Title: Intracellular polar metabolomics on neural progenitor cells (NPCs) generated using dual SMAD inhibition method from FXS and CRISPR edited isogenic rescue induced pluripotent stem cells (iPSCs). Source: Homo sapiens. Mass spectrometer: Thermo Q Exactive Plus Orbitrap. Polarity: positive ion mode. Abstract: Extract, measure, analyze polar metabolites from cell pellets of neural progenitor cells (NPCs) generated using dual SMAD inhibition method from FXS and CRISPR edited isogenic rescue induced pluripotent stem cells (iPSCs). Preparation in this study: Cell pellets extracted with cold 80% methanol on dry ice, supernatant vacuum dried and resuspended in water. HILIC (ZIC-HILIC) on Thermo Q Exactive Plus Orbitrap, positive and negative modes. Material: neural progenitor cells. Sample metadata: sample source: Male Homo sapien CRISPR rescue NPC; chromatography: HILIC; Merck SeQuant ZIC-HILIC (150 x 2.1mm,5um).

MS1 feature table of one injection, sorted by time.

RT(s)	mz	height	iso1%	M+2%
483	82.014	2.2e5	-	-
483	349.117	1.9e5	-	-
483	223.107	1.5e5	-	-
483	208.096	1.0e5	-	-
484	144.982	6.0e5	-	-
484	405.208	5.8e5	-	-
484	261.126	5.5e5	-	-
484	146.165	4.6e5	-	-
484	225.144	1.8e5	-	-
484	317.193	1.8e5	-	-
486	217.129	6.9e5	-	-
486	128.118	6.2e5	-	-
486	142.134	2.9e5	-	-
486	340.153	2.7e5	-	-
486	191.040	2.4e5	-	-
486	178.118	1.3e5	-	-
487	151.048	6.8e5	-	-
487	152.032	5.0e5	-	-
487	119.035	9.8e4	-	-
489	315.115	3.9e5	-	-
489	278.065	3.4e5	-	-
489	229.118	3.2e5	-	-
489	221.092	1.6e5	-	-
489	152.056	1.5e5	-	-
489	179.064	1.5e5	-	-
489	337.096	1.4e5	-	-
489	239.160	1.2e5	-	-
490	130.042	4.5e5	-	-
490	255.097	3.0e5	-	-
490	225.053	2.7e5	-	-
490	73.790	2.6e5	-	-
490	141.066	2.5e5	-	-
490	226.049	2.0e5	-	-
491	92.017	5.0e5	-	-
491	130.063	5.0e5	-	-
491	173.092	5.0e5	-	-
491	130.058	5.0e5	-	-
491	147.086	5.0e5	-	-
491	333.063	4.9e5	-	-
491	153.066	4.8e5	-	-
491	170.058	4.5e5	-	-
491	147.065	4.4e5	-	-
491	239.102	3.6e5	-	-
491	147.018	3.4e5	-	-
491	130.039	3.3e5	-	-
491	130.002	3.2e5	-	-
491	428.036	2.3e5	-	-
491	367.149	1.9e5	-	-
491	198.123	1.9e5	-	-
491	123.092	1.8e5	-	-
491	85.052	1.6e5	-	-
491	164.070	1.4e5	-	-
493	542.068	5.8e5	19	-
493	103.087	4.9e5	-	-
493	686.097	3.1e5	-	-
493	112.023	2.5e5	-	-
493	244.165	2.3e5	-	-
493	150.077	2.0e5	-	-
493	524.057	1.6e5	-	-
493	374.214	1.6e5	-	-
493	208.108	1.6e5	-	-
493	135.092	1.3e5	-	-
493	154.050	1.3e5	-	-
493	73.902	1.0e5	-	-
493	248.077	1.0e5	-	-
494	80.050	7.7e5	-	-
494	79.042	3.9e5	-	-
494	73.790	3.8e5	-	-
494	112.039	3.6e5	-	-
494	225.087	2.4e5	-	-
494	238.118	1.7e5	-	-
494	237.098	1.5e5	-	-
494	281.061	1.3e5	-	-
494	161.128	1.3e5	-	-
494	358.164	1.3e5	-	-
496	85.029	5.2e5	-	-
496	210.072	3.8e5	-	-
496	185.032	3.5e5	-	-
496	107.061	3.4e5	-	-
496	85.042	3.3e5	-	-
496	156.065	3.1e5	-	-
496	227.102	2.5e5	-	-
496	95.013	2.3e5	-	-
496	345.213	2.2e5	-	-
496	179.081	2.1e5	-	-
496	127.039	2.1e5	-	-
496	180.113	2.1e5	-	-
496	189.123	2.0e5	-	-
496	231.181	1.7e5	-	-
496	207.076	1.7e5	-	-
496	192.065	1.2e5	-	-
496	121.076	1.2e5	-	-
496	248.112	1.1e5	-	-
497	130.037	4.4e5	-	-
497	130.097	3.6e5	-	-
497	272.171	2.2e5	-	-
497	168.113	1.9e5	-	-
497	174.127	1.8e5	-	-
497	205.097	1.8e5	-	-
497	216.087	1.7e5	-	-
497	255.155	1.3e5	-	-
497	180.065	1.3e5	-	-
497	236.091	1.3e5	-	-
497	282.120	1.2e5	-	-
497	189.160	8.3e4	-	-
499	304.161	2.0e5	-	-
499	97.029	2.0e5	-	-
499	358.218	1.7e5	-	-
499	188.091	1.7e5	-	-
499	268.186	1.5e5	-	-
499	342.165	1.4e5	-	-
499	142.086	1.3e5	-	-
499	261.144	1.3e5	-	-
499	122.060	1.2e5	-	-
499	124.044	1.1e5	-	-
499	184.097	8.9e4	-	-
500	576.193	7.4e5	-	-
500	87.056	4.8e5	-	-
500	381.079	4.7e5	-	-
500	191.186	2.5e5	-	-
500	251.069	1.7e5	-	-
500	145.049	1.5e5	-	-
500	164.092	1.2e5	-	-
500	409.230	1.2e5	-	-
501	280.186	5.1e5	-	-
501	181.097	4.3e5	-	-
501	172.060	3.2e5	-	-
501	360.149	2.1e5	-	-
501	243.097	2.1e5	-	-
501	138.055	1.6e5	-	-
501	279.159	1.2e5	-	-
501	251.102	1.1e5	-	-
501	222.076	1.1e5	-	-
501	194.081	1.1e5	-	-
501	387.198	1.0e5	-	-
501	154.097	1.0e5	-	-
501	253.118	7.2e4	-	-
503	164.118	7.6e5	-	-
503	165.102	4.8e5	-	-
503	211.107	4.5e5	-	-
503	197.092	1.8e5	-	-
503	145.097	1.7e5	-	-
503	210.124	1.6e5	-	-
503	329.193	1.5e5	-	-
503	119.118	1.5e5	-	-
503	101.108	1.5e5	-	-
503	176.118	1.4e5	-	-
503	141.121	1.4e5	-	-
503	178.086	1.3e5	-	-
503	162.102	1.2e5	-	-
503	175.086	1.1e5	-	-
503	117.066	1.0e5	-	-
504	112.051	4.0e5	-	-
504	268.091	2.3e5	-	-
504	240.180	1.7e5	-	-
504	98.072	1.3e5	-	-
504	99.056	1.2e5	-	-
504	136.076	1.1e5	-	-
504	118.123	1.1e5	-	-
504	388.181	8.9e4	-	-
504	138.066	8.7e4	-	-
506	124.041	3.2e5	-	-
506	264.191	2.7e5	-	-
506	246.181	2.7e5	-	-
506	344.065	2.7e5	-	-
506	253.085	1.7e5	-	-
506	204.134	1.6e5	-	-
506	212.053	1.3e5	-	-
506	126.091	9.6e4	-	-
506	233.076	8.1e4	-	-
506	233.092	8.1e4	-	-
507	637.144	2.9e5	41	-
507	268.118	2.8e5	-	-
507	76.021	2.1e5	-	-
508	204.123	1.6e5	-	-
508	140.082	1.4e5	-	-
508	520.182	1.2e5	-	-
508	268.084	1.1e5	-	-
508	185.128	1.1e5	-	-
508	393.108	9.7e4	-	-
508	284.196	9.6e4	-	-
508	194.092	9.3e4	-	-
508	333.167	9.2e4	-	-
510	308.076	6.0e5	-	-
510	182.129	3.5e5	-	-
510	194.084	2.9e5	-	-
510	308.032	1.8e5	-	-
510	73.077	1.8e5	-	-
510	653.121	1.7e5	-	-
510	167.118	1.6e5	-	-
510	195.106	1.6e5	-	-
510	276.155	1.5e5	-	-
510	230.140	1.5e5	-	-
510	166.134	1.3e5	-	-
510	197.128	1.2e5	-	-
510	283.014	1.2e5	-	-
510	301.186	1.1e5	-	-
510	173.128	9.6e4	-	-
511	162.022	6.0e5	-	-
511	290.080	3.3e5	-	-
